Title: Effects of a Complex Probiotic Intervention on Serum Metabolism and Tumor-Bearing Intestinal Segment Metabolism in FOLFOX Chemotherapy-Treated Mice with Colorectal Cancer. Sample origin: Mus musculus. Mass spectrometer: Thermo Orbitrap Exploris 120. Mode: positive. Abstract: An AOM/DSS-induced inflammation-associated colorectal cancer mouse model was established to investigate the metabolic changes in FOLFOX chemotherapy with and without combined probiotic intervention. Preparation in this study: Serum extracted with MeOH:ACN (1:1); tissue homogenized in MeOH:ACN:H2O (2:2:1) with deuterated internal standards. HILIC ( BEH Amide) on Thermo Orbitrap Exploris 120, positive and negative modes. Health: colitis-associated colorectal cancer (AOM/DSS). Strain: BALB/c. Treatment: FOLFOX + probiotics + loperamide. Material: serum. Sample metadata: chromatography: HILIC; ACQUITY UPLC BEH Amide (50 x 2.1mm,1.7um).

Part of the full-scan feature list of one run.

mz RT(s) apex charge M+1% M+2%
178.086 164 7.8e5 - - -
117.048 164 5.0e5 - - -
230.070 164 4.5e5 1 11 -
98.975 164 4.2e5 - - -
142.035 164 3.9e5 - - -
342.170 164 2.6e5 - - -
276.048 164 2.3e5 - - -
158.081 164 2.0e5 - - -
279.134 164 1.8e5 - - -
223.084 164 1.8e5 - - -
288.180 164 1.5e5 - - -
158.129 164 1.5e5 - - -
205.061 164 1.5e5 - - -
301.143 164 1.5e5 - - -
86.099 164 1.4e5 - - -
271.096 164 1.4e5 - - -
252.102 164 1.4e5 - - -
199.101 164 1.3e5 - - -
116.986 164 1.2e5 - - -
152.079 164 1.1e5 - - -
252.052 164 1.1e5 - - -
176.066 164 1.1e5 - - -
236.074 164 1.0e5 - - -
176.983 164 8.5e4 - - -
345.087 164 6.9e4 - - -
143.995 164 5.6e4 - - -
130.086 164 1.8e6 1 6 22
87.100 164 1.3e6 - - -
260.074 164 4.8e5 - - -
152.071 164 4.5e5 - - -
394.114 164 3.6e5 - - -
214.092 164 2.5e5 - - -
260.053 164 2.1e5 - - -
86.093 164 1.9e5 - - -
86.100 164 1.4e5 - - -
172.097 164 9.5e4 - - -
393.240 164 9.2e4 - - -
337.142 164 9.1e4 - - -
223.108 164 7.9e4 - - -
80.049 164 7.8e4 - - -
228.196 164 7.2e4 - - -
118.069 164 6.6e4 - - -
288.253 164 5.4e4 - - -
566.345 164 5.1e4 - - -
159.113 164 5.1e4 - - -
140.002 165 2.3e6 1 4 -
150.112 165 1.8e6 - - -
181.028 165 1.1e6 1 9 -
165.051 165 1.0e6 1 11 -
411.050 165 4.2e5 - - -
427.024 165 3.1e5 - - -
124.024 165 2.8e5 - - -
274.165 165 2.1e5 - - -
237.098 165 1.6e5 - - -
186.112 165 1.5e5 - - -
143.081 165 8.6e4 - - -
104.992 165 7.8e4 - - -
228.010 165 7.7e4 - - -
158.012 166 6.5e5 - - -
108.056 166 6.3e5 - - -
231.134 166 6.1e5 - - -
199.001 166 4.9e5 - - -
409.091 166 3.2e5 - - -
113.071 166 3.2e5 - - -
199.999 166 3.0e5 - - -
533.151 166 2.1e5 - - -
200.997 166 1.9e5 - - -
98.071 166 1.9e5 - - -
243.984 166 1.4e5 - - -
323.000 166 1.3e5 - - -
128.082 166 1.0e5 - - -
170.129 166 8.3e4 - - -
131.082 166 7.5e4 - - -
141.139 166 7.3e4 - - -
275.277 166 6.1e4 - - -
144.033 166 5.9e4 - - -
190.097 166 2.9e6 1 9 -
253.116 166 1.5e6 - - -
74.096 166 9.0e5 - - -
89.071 166 8.1e5 - - -
269.090 166 6.1e5 - - -
70.065 166 5.8e5 - - -
114.066 166 5.6e5 - - -
83.060 166 5.2e5 - - -
161.071 166 5.0e5 - - -
122.081 166 5.0e5 - - -
191.105 166 4.3e5 - - -
349.073 166 3.3e5 1 16 -
125.071 166 2.9e5 - - -
110.071 166 2.9e5 - - -
86.060 166 2.9e5 - - -
365.047 166 2.8e5 - - -
146.081 166 2.3e5 - - -
97.076 166 2.2e5 - - -
174.079 166 2.0e5 - - -
176.071 166 1.9e5 - - -
97.040 166 1.8e5 - - -
112.062 166 1.7e5 - - -
136.062 166 1.4e5 - - -
81.045 166 1.4e5 - - -
193.097 166 1.1e5 - - -
85.076 166 1.1e5 - - -
174.055 166 1.0e5 - - -
172.063 166 1.0e5 - - -
162.055 166 8.9e4 - - -
200.128 166 7.8e4 - - -
189.135 166 7.5e4 - - -
183.088 166 7.5e4 - - -
192.113 166 7.3e4 - - -
105.066 166 7.0e4 - - -
128.101 166 5.3e4 - - -
220.108 167 2.0e6 1 12 -
196.023 167 1.7e6 1 4 6
233.063 167 1.3e6 1 8 -
191.082 167 1.0e6 1 9 -
641.226 167 5.9e5 - - -
221.042 167 4.4e5 - - -
264.095 167 2.3e5 - - -
165.066 167 2.0e5 - - -
517.174 167 2.0e5 1 39 -
112.087 167 1.9e5 - - -
158.972 167 1.9e5 - - -
249.037 167 1.9e5 - - -
332.134 167 1.7e5 - - -
307.026 167 1.4e5 - - -
157.975 167 1.3e5 - - -
145.076 167 1.0e5 - - -
315.087 167 9.3e4 - - -
130.050 167 9.2e4 - - -
245.066 167 9.1e4 - - -
261.077 167 8.2e4 - - -
487.034 167 8.0e4 - - -
429.210 167 7.9e4 - - -
224.089 167 7.6e4 - - -
216.134 167 7.4e4 - - -
261.040 167 6.4e4 - - -
139.123 167 5.7e4 - - -
350.112 167 5.5e4 - - -
325.017 167 5.2e4 - - -
252.207 167 5.0e4 - - -
143.036 167 5.0e4 - - -
180.049 168 2.0e6 1 5 -
158.067 168 9.7e5 - - -
430.316 168 8.4e5 - - -
140.068 168 6.9e5 - - -
239.100 168 6.0e5 - - -
246.095 168 3.6e5 - - -
302.063 168 3.5e5 1 23 37
85.029 168 3.4e5 - - -
244.079 168 3.3e5 - - -
566.142 168 2.4e5 - - -
224.113 168 2.0e5 - - -
477.213 168 1.7e5 - - -
402.057 168 1.5e5 - - -
114.055 168 1.5e5 - - -
139.061 168 1.3e5 - - -
457.162 168 1.3e5 - - -
266.172 168 1.3e5 - - -
262.069 168 9.6e4 - - -
292.127 168 9.3e4 - - -
337.110 168 9.2e4 - - -
99.055 168 8.8e4 - - -
115.061 168 8.4e4 - - -
142.976 168 7.7e4 - - -
404.116 168 7.4e4 - - -
100.112 168 7.3e4 - - -
305.084 168 7.0e4 - - -
528.198 168 6.2e4 - - -
376.101 168 6.2e4 - - -
134.032 168 5.7e4 - - -
363.164 168 5.3e4 - - -
219.027 168 3.0e6 1 7 7
176.011 168 2.0e6 - - -
279.039 168 1.1e6 1 12 -
390.106 168 9.4e5 - - -
383.116 168 7.8e5 1 13 -
671.237 168 7.5e5 1 43 38
290.076 168 6.9e5 - - -
263.061 168 6.4e5 - - -
286.090 168 5.9e5 1 20 38
582.120 168 5.6e5 1 20 -
282.013 168 5.5e5 - - -
200.044 168 4.2e5 - - -
323.040 168 3.5e5 - - -
462.077 168 2.7e5 - - -
117.102 168 2.4e5 - - -
184.003 168 2.0e5 - - -
364.055 168 2.0e5 - - -
116.047 168 2.0e5 - - -
266.036 168 1.9e5 - - -
348.078 168 1.9e5 - - -
435.058 168 1.8e5 - - -
158.996 168 1.7e5 - - -
265.592 168 1.5e5 - - -
178.009 168 1.3e5 - - -
265.058 168 1.0e5 - - -
265.116 168 9.6e4 - - -
556.272 168 8.7e4 - - -
331.061 168 8.2e4 - - -
300.024 168 7.9e4 - - -
143.019 168 7.3e4 - - -
252.157 168 6.7e4 - - -
310.235 168 6.4e4 - - -
281.090 168 6.1e4 - - -
124.051 168 5.1e4 - - -
363.090 169 1.7e5 - - -
459.102 169 1.6e5 - - -
116.082 169 1.3e5 - - -
399.080 169 1.1e5 - - -
393.106 169 9.9e4 - - -
175.560 169 9.6e4 - - -
379.064 169 9.3e4 - - -
291.033 169 8.4e4 - - -
339.060 169 7.6e4 - - -
492.203 169 7.6e4 - - -
346.072 169 6.5e4 - - -
177.007 169 6.1e4 - - -
113.107 169 5.1e4 - - -
278.076 170 9.1e5 - - -
263.074 170 8.4e5 - - -
359.124 170 6.5e5 1 16 -
111.017 170 4.5e5 - - -
430.162 170 3.1e5 1 21 -
294.050 170 2.9e5 - - -
302.085 170 2.8e5 1 24 -
212.114 170 2.7e5 - - -
386.124 170 2.2e5 - - -
279.048 170 1.9e5 - - -
402.098 170 1.7e5 - - -
330.098 170 1.2e5 - - -
289.072 170 1.1e5 - - -
197.140 170 1.1e5 - - -
184.045 170 9.8e4 - - -
87.055 170 9.8e4 - - -
429.058 170 9.7e4 - - -
171.113 170 8.9e4 - - -
210.073 170 7.8e4 - - -
518.323 170 7.8e4 - - -
302.102 170 7.3e4 - - -
137.107 170 7.0e4 - - -
243.134 170 6.3e4 - - -
344.114 170 5.2e4 - - -
305.045 170 5.1e4 - - -
125.107 170 5.0e4 - - -
277.089 170 2.0e6 - - -
259.115 170 1.3e6 - - -
406.079 170 1.1e6 - - -
127.098 170 9.1e5 - - -
293.063 170 7.1e5 - - -
541.819 170 4.9e5 - - -
275.089 170 4.3e5 - - -
530.830 170 4.0e5 - - -
318.059 170 2.2e5 - - -
319.103 170 2.1e5 - - -
264.062 170 1.6e5 - - -
126.991 170 1.4e5 - - -
103.087 170 1.3e5 - - -
126.066 170 1.2e5 - - -
202.069 170 1.1e5 - - -
140.118 170 1.0e5 - - -
250.178 170 9.1e4 - - -
198.124 170 9.0e4 - - -
88.087 170 7.5e4 - - -
158.165 170 5.4e4 - - -
133.032 171 3.1e6 1 4 4
104.053 171 1.4e6 - - -
346.222 171 3.9e5 - - -
102.037 171 3.1e5 - - -
99.092 171 2.3e5 - - -
102.055 171 2.3e5 - - -
161.128 171 2.2e5 - - -
114.091 171 1.8e5 - - -
188.082 171 1.2e5 - - -
151.058 171 1.1e5 - - -
232.118 171 7.0e4 - - -
246.133 172 2.0e6 - - -
221.092 172 1.0e6 - - -
89.035 172 9.3e5 - - -
239.100 172 8.6e5 - - -
148.097 172 7.4e5 - - -
245.150 172 6.1e5 - - -
256.094 172 5.7e5 - - -
255.074 172 4.3e5 - - -
217.118 172 3.7e5 - - -
144.982 172 3.6e5 - - -
184.073 172 3.5e5 - - -
297.121 172 2.1e5 - - -
280.069 172 2.0e5 - - -
309.166 172 2.0e5 - - -
234.087 172 1.9e5 - - -
146.980 172 1.7e5 - - -
144.066 172 1.6e5 - - -
84.044 172 1.5e5 - - -
129.102 172 1.5e5 - - -
183.113 172 7.0e4 - - -
108.011 173 2.4e6 - - -
127.021 173 1.4e6 - - -
204.995 173 6.8e5 - - -
156.077 173 6.2e5 - - -
518.092 173 5.5e5 - - -
143.048 173 5.1e5 - - -
645.055 173 4.5e5 2 47 -
496.340 173 4.0e5 - - -
524.371 173 3.9e5 1 32 -
719.553 173 3.0e5 - - -
786.600 173 2.9e5 1 43 -
246.022 173 2.9e5 - - -
525.102 173 2.7e5 - - -
288.983 173 2.7e5 - - -
703.575 173 2.6e5 1 39 -
330.010 173 2.6e5 - - -
1021.093 173 2.5e5 1 48 -
574.559 173 2.4e5 2 67 -
223.006 173 2.2e5 - - -
189.018 173 2.2e5 - - -
400.030 173 2.0e5 - - -
257.117 173 1.7e5 - - -
207.028 173 1.7e5 - - -
242.079 173 1.7e5 - - -
700.077 173 1.7e5 - - -
507.145 173 1.5e5 - - -
163.050 173 1.3e5 - - -
656.548 173 1.3e5 - - -
632.161 173 1.2e5 - - -
314.032 173 1.2e5 - - -
463.195 173 1.1e5 - - -
273.006 173 1.0e5 - - -
90.055 173 9.9e4 - - -
458.531 173 8.6e4 - - -
773.077 173 3.1e6 1 22 32
148.004 173 2.3e6 - - -
1018.151 173 2.3e6 1 32 40
523.048 173 2.1e6 1 14 19
1143.166 173 1.7e6 - - -
398.033 173 1.5e6 - - -
768.121 173 1.2e6 2 50 -
697.101 173 1.2e6 1 68 -
688.588 173 1.1e6 2 48 -
163.978 173 9.8e5 - - -
648.062 173 8.5e5 1 31 18
539.021 173 8.3e5 1 17 26
1145.167 173 7.9e5 - - -
813.602 173 7.5e5 - - -
822.115 173 6.5e5 - - -
127.019 173 5.9e5 - - -
823.114 173 5.6e5 - - -
759.609 173 5.5e5 - - -
884.623 173 5.5e5 - - -
893.136 173 5.3e5 - - -
1023.103 173 4.8e5 1 51 46
699.576 173 4.6e5 1 67 -
707.563 173 4.2e5 - - -
656.047 173 3.9e5 1 50 -
593.540 173 3.9e5 1 45 -
637.070 173 3.5e5 1 59 -
770.070 173 3.5e5 1 79 -
718.555 173 3.5e5 - - -
630.073 173 3.4e5 - - -
762.083 173 3.4e5 2 49 -
585.555 173 3.4e5 - - -
710.569 173 3.3e5 1 72 -
708.561 173 3.2e5 - - -
832.578 173 3.1e5 1 67 -
824.590 173 3.1e5 2 51 -
887.097 173 3.0e5 1 85 -
758.570 173 3.0e5 - - -
167.048 173 2.9e5 - - -
520.039 173 2.8e5 1 45 -
895.084 173 2.7e5 - - -
781.062 173 2.6e5 2 51 -
896.081 173 2.6e5 - - -
914.061 173 2.6e5 1 38 44
763.080 173 2.5e5 - - -
332.517 173 2.5e5 - - -
898.087 173 2.3e5 1 82 -
782.061 173 2.2e5 2 62 -
586.553 173 2.2e5 - - -
273.018 173 2.0e5 - - -
957.590 173 2.0e5 1 88 -
843.569 173 2.0e5 1 79 -
949.607 173 2.0e5 1 88 -
80.964 173 1.9e5 - - -
835.581 173 1.9e5 1 75 -
306.994 173 1.7e5 - - -
906.076 173 1.7e5 - - -
1039.079 173 1.6e5 - - -
74.060 173 1.5e5 - - -
960.594 173 1.4e5 1 69 -
1013.111 173 1.3e5 - - -
895.583 173 1.3e5 - - -
711.069 173 1.3e5 - - -
719.055 173 1.3e5 - - -
291.016 173 1.2e5 - - -
150.000 173 1.2e5 - - -
637.569 173 1.2e5 - - -
447.221 173 1.2e5 - - -
833.072 173 1.2e5 - - -
708.062 173 1.2e5 - - -
594.040 173 1.1e5 - - -
1031.089 173 1.1e5 - - -
